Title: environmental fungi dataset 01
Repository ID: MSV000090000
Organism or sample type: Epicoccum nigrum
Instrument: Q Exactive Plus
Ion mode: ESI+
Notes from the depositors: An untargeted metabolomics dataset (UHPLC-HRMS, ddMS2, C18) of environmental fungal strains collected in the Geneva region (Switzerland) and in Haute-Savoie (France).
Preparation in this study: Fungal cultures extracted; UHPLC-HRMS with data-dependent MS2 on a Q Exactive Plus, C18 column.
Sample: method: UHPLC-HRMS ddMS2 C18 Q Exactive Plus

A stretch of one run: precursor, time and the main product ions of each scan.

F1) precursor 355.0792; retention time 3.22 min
Ion m/z	Relative intensity
50.000	1.3
91.058	2.9
131.134	1.4
171.217	1.5
173.022	2.0
218.868	2.6
267.101	6.7
308.901	2.9
331.914	2.3
355.078	100.0

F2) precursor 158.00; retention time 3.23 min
Ion m/z	Relative intensity
78.998	16.3
97.008	50.3
106.992	27.4
125.003	100.0
139.018	5.1
148.019	2.6
158.003	2.6

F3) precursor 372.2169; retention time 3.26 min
Ion m/z	Relative intensity
55.055	3.5
97.102	2.1
107.050	3.5
129.055	2.0
148.076	2.8
216.066	60.2
230.081	14.9
244.097	2.0
258.112	10.9
284.128	7.4
354.206	100.0
372.220	6.3

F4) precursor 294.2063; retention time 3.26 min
Ion m/z	Relative intensity
69.071	9.1
124.040	52.1
138.055	10.3
152.071	4.8
166.086	9.5
192.102	7.9
276.196	100.0
294.206	3.9

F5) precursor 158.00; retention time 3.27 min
Ion m/z	Relative intensity
78.998	16.0
97.008	48.0
102.092	2.6
106.992	27.1
125.003	100.0
139.018	5.4
148.019	3.0
158.003	2.7

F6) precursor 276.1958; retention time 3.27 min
Ion m/z	Relative intensity
55.055	1.4
69.071	8.8
70.030	1.2
82.029	1.2
111.117	1.5
124.040	54.3
138.055	10.9
150.055	1.7
152.070	4.8
164.070	1.7
166.086	10.9
180.102	1.2
192.102	8.5
276.196	100.0

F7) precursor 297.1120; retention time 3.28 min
Ion m/z	Relative intensity
73.048	5.0
91.059	5.0
115.055	1.6
161.060	1.1
165.069	0.9
178.078	5.2
193.101	3.0
206.073	0.7
221.096	1.3
223.075	1.1
225.043	3.3
227.022	1.2
237.091	2.9
238.098	2.6
266.094	6.6
266.999	11.6
267.102	32.6
281.051	3.8
283.030	6.3
297.112	100.0

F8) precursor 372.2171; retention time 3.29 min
Ion m/z	Relative intensity
55.055	2.4
97.102	2.4
107.050	3.8
129.055	2.3
147.065	5.3
216.066	54.1
230.081	14.6
244.098	2.5
258.112	9.8
284.129	5.7
354.206	100.0
372.217	7.6

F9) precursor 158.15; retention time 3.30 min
Ion m/z	Relative intensity
57.071	9.6
78.998	14.4
97.008	49.7
102.092	28.1
106.992	26.1
125.003	100.0
139.018	5.5
148.019	2.0

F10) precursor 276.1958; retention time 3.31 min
Ion m/z	Relative intensity
69.071	8.2
70.029	1.1
82.029	1.4
111.117	1.6
124.040	53.6
138.055	9.3
150.055	1.4
152.071	4.9
164.071	1.3
166.086	11.1
192.102	8.0
276.196	100.0

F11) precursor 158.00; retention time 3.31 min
Ion m/z	Relative intensity
57.071	11.9
78.998	16.6
97.008	46.3
102.092	33.6
106.992	28.3
125.003	100.0
139.018	4.7
148.018	2.3
158.003	2.5

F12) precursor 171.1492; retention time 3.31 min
Ion m/z	Relative intensity
53.940	1.5
55.055	11.1
69.071	4.5
72.045	57.8
83.086	16.6
89.072	64.0
97.008	5.8
120.024	2.8
126.956	3.6
130.008	3.3
144.967	1.7
148.019	7.1
171.149	100.0

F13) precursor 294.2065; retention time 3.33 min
Ion m/z	Relative intensity
69.071	9.6
124.040	59.0
138.055	10.2
150.055	2.1
152.071	4.6
166.086	10.7
192.102	7.8
276.196	100.0
294.206	2.5

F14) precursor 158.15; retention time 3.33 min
Ion m/z	Relative intensity
57.071	5.3
78.998	15.5
95.050	2.1
97.008	49.0
102.092	16.5
106.992	30.0
125.003	100.0
139.018	5.1
148.019	2.9

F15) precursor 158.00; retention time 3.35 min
Ion m/z	Relative intensity
57.071	3.0
78.998	15.3
97.008	47.1
102.092	10.7
106.992	27.6
125.003	100.0
139.018	5.6
148.019	2.5
158.003	2.8

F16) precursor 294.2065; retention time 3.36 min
Ion m/z	Relative intensity
69.071	9.0
124.040	56.4
138.055	10.2
152.071	4.9
166.086	10.5
192.102	7.4
276.196	100.0
294.206	3.5

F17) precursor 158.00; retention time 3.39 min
Ion m/z	Relative intensity
57.071	2.4
78.998	15.6
97.008	48.4
102.092	6.3
106.992	27.0
125.003	100.0
139.018	5.6
148.019	2.7
158.003	2.6

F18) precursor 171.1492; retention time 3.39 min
Ion m/z	Relative intensity
55.055	9.9
69.071	3.9
72.045	53.5
83.086	16.4
89.072	53.9
93.070	1.2
95.086	1.1
97.008	5.7
120.024	1.1
126.955	2.6
130.008	3.8
144.966	3.3
146.961	1.3
148.018	7.8
171.149	100.0

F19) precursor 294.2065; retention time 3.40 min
Ion m/z	Relative intensity
69.071	9.3
124.040	50.9
138.055	9.2
150.055	2.0
152.071	4.7
166.086	10.3
192.102	7.2
276.196	100.0
294.207	2.9

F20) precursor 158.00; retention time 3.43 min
Ion m/z	Relative intensity
78.998	14.3
97.008	49.3
102.092	4.8
106.992	28.7
125.003	100.0
139.018	5.1
148.019	2.3
158.003	2.9

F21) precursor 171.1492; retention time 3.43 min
Ion m/z	Relative intensity
55.055	9.2
66.940	2.0
69.071	4.4
72.045	54.6
78.998	1.2
83.086	12.7
88.953	1.4
89.072	58.6
97.008	6.0
120.024	2.4
126.956	3.6
130.008	2.9
144.966	2.4
148.019	7.5
171.149	100.0

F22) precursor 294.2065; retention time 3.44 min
Ion m/z	Relative intensity
69.071	8.0
124.040	56.0
138.055	11.4
152.071	4.4
166.086	10.0
192.102	6.6
276.196	100.0
294.206	2.7

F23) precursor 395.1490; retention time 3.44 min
Ion m/z	Relative intensity
79.055	33.8
81.071	100.0
179.086	6.0
195.082	4.5
202.079	5.4
203.084	7.1
218.107	6.0
232.089	6.2
233.132	5.4
234.068	6.8
235.075	7.9
237.055	7.8
239.070	7.1
263.072	5.9
267.065	7.7
269.081	5.6
279.065	17.9
289.123	47.8
303.070	5.7
307.132	20.5
317.117	9.7
321.112	8.8
329.113	4.9
331.133	9.3
335.128	70.9
347.128	28.7
349.145	6.9
359.126	7.2
377.137	55.8
395.148	30.8

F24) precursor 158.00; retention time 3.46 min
Ion m/z	Relative intensity
78.998	14.4
97.008	48.7
102.092	3.2
106.992	29.2
125.003	100.0
139.018	5.3
148.019	3.0
158.003	2.3

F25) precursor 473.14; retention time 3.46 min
Ion m/z	Relative intensity
65.039	5.1
121.029	8.4
133.029	2.8
149.024	88.4
175.039	4.5
193.050	32.2
341.066	9.3
359.077	9.7
385.092	24.3
429.119	30.3
473.145	100.0

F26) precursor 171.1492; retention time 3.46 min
Ion m/z	Relative intensity
55.055	12.0
69.071	4.0
72.045	56.0
83.086	14.8
89.072	58.4
94.062	2.1
97.008	6.3
120.024	1.5
121.950	1.4
126.956	3.2
128.951	2.5
130.008	3.1
144.966	2.5
148.019	6.7
171.149	100.0

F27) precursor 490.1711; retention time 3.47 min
Ion m/z	Relative intensity
66.945	2.2
121.029	6.1
149.024	66.1
175.040	2.2
193.050	24.4
341.066	4.5
359.078	2.5
385.093	13.0
429.118	25.7
473.145	100.0
490.169	5.3

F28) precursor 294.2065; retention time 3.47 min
Ion m/z	Relative intensity
55.055	2.3
69.071	10.1
124.040	58.3
138.055	11.4
152.071	6.7
166.086	10.3
192.102	8.4
276.196	100.0
294.207	3.4

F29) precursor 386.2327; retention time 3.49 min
Ion m/z	Relative intensity
69.071	5.2
107.049	6.1
148.076	3.5
216.045	2.0
216.066	60.4
230.082	13.8
244.097	5.7
258.112	17.4
284.129	7.7
368.222	100.0
386.232	7.5

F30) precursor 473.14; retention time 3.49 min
Ion m/z	Relative intensity
65.039	2.4
121.029	5.9
139.040	1.4
149.023	65.9
175.039	1.8
193.050	27.3
341.066	7.2
359.076	6.8
373.141	1.3
385.092	22.8
429.118	25.1
473.145	100.0

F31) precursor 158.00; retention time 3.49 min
Ion m/z	Relative intensity
78.998	15.8
97.008	49.3
102.092	3.1
106.992	27.1
125.003	100.0
139.018	5.1
148.019	2.5
158.003	3.1

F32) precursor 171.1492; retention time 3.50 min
Ion m/z	Relative intensity
53.940	1.2
55.055	9.0
66.943	2.7
69.071	5.1
72.045	52.6
83.086	15.3
89.072	51.2
97.008	7.4
120.024	1.1
126.956	2.9
130.008	4.4
144.966	2.8
148.019	7.0
171.149	100.0

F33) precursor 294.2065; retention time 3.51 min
Ion m/z	Relative intensity
69.071	5.9
124.040	56.5
138.055	10.3
152.071	4.3
166.086	9.9
192.102	6.5
276.196	100.0
294.206	6.4

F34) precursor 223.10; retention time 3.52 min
Ion m/z	Relative intensity
73.048	11.0
91.058	15.5
121.028	3.6
149.023	100.0
177.055	33.2
191.001	3.3
207.032	13.7
209.012	43.0

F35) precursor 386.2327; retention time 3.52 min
Ion m/z	Relative intensity
69.071	8.0
107.050	6.0
148.076	2.9
216.066	55.5
230.081	10.5
244.096	5.6
258.113	12.6
284.128	9.2
368.222	100.0
386.232	3.8

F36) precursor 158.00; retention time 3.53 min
Ion m/z	Relative intensity
78.998	16.4
97.008	51.8
102.092	2.7
106.992	28.5
125.003	100.0
139.018	5.1
148.019	2.9

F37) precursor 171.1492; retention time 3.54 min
Ion m/z	Relative intensity
55.055	8.0
66.943	1.4
69.071	4.9
72.045	50.5
78.998	1.2
83.086	14.5
88.953	2.5
89.072	57.7
93.058	1.4
97.008	6.2
97.065	1.2
120.024	1.4
121.950	1.2
126.956	3.6
130.008	3.4
144.966	2.5
146.961	1.4
147.964	1.3
148.019	5.5
171.149	100.0

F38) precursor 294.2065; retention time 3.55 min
Ion m/z	Relative intensity
69.071	9.4
124.040	60.4
138.055	10.3
152.071	4.6
166.086	9.3
192.101	2.4
276.196	100.0
294.207	7.0

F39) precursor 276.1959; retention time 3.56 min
Ion m/z	Relative intensity
69.071	10.0
70.029	1.1
111.117	2.5
124.040	48.5
138.055	12.2
152.071	4.6
164.070	2.9
166.086	15.8
180.102	2.6
192.102	7.0
276.196	100.0

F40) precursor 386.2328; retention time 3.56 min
Ion m/z	Relative intensity
69.071	5.6
107.049	2.4
216.066	58.5
230.081	9.4
244.097	3.4
258.113	15.7
284.128	9.1
368.222	100.0
386.234	2.1
